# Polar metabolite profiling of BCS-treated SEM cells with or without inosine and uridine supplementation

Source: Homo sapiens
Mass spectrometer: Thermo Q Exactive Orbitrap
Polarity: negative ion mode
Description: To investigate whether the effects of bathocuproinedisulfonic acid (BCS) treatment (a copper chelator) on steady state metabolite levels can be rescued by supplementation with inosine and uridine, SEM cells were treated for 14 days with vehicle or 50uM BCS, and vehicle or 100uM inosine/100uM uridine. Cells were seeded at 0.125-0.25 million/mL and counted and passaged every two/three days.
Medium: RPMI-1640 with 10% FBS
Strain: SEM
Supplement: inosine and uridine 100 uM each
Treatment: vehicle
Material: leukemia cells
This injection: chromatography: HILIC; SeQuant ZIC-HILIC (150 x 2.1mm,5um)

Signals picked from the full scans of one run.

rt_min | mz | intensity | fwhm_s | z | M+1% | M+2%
4.16 | 394.908 | 2.2e6 | 9 | - | - | -
4.16 | 147.016 | 2.0e6 | 20 | - | - | -
4.18 | 217.987 | 1.1e7 | 98 | - | - | -
4.18 | 244.974 | 9.6e6 | 83 | - | - | -
4.18 | 112.988 | 3.7e6 | 83 | - | - | -
4.18 | 208.974 | 1.6e6 | 7 | - | - | -
4.20 | 259.977 | 3.0e8 | 105 | 1 | 14 | -
4.20 | 230.982 | 1.0e7 | 87 | - | - | -
4.20 | 274.980 | 9.9e6 | 89 | - | - | -
4.20 | 277.975 | 8.0e6 | 84 | - | - | -
4.20 | 305.978 | 2.3e6 | 71 | - | - | -
4.20 | 155.977 | 1.6e6 | 11 | - | - | -
4.22 | 260.992 | 3.7e7 | 85 | - | - | -
4.22 | 232.974 | 2.7e7 | 105 | - | - | -
4.22 | 135.988 | 7.6e6 | 97 | - | - | -
4.22 | 395.172 | 5.4e6 | 29 | - | - | -
4.22 | 262.988 | 4.3e6 | 67 | - | - | -
4.22 | 257.955 | 4.0e6 | 15 | - | - | -
4.22 | 352.981 | 3.6e6 | 52 | - | - | -
4.22 | 394.915 | 2.6e6 | 14 | - | - | -
4.22 | 88.108 | 2.6e6 | 12 | - | - | -
4.22 | 258.024 | 2.3e6 | 32 | - | - | -
4.22 | 257.935 | 2.1e6 | 9 | - | - | -
4.22 | 246.985 | 1.9e6 | 38 | - | - | -
4.24 | 258.004 | 5.9e6 | 14 | - | - | -
4.24 | 395.007 | 4.9e6 | 7 | - | - | -
4.24 | 225.997 | 4.7e6 | 66 | - | - | -
4.24 | 410.960 | 1.6e6 | 10 | - | - | -
4.26 | 227.005 | 2.1e7 | 100 | - | - | -
4.26 | 215.995 | 8.2e6 | 84 | - | - | -
4.26 | 305.970 | 6.2e6 | 46 | - | - | -
4.26 | 94.996 | 5.1e6 | 9 | - | - | -
4.26 | 306.967 | 4.9e6 | 58 | - | - | -
4.26 | 153.990 | 3.4e6 | 15 | - | - | -
4.26 | 214.996 | 3.1e6 | 86 | - | - | -
4.26 | 206.991 | 3.0e6 | 79 | - | - | -
4.26 | 395.995 | 2.8e6 | 51 | - | - | -
4.28 | 259.984 | 3.2e8 | 106 | - | - | -
4.28 | 276.988 | 2.6e7 | 84 | 1 | 10 | -
4.28 | 155.994 | 1.3e7 | 96 | - | - | -
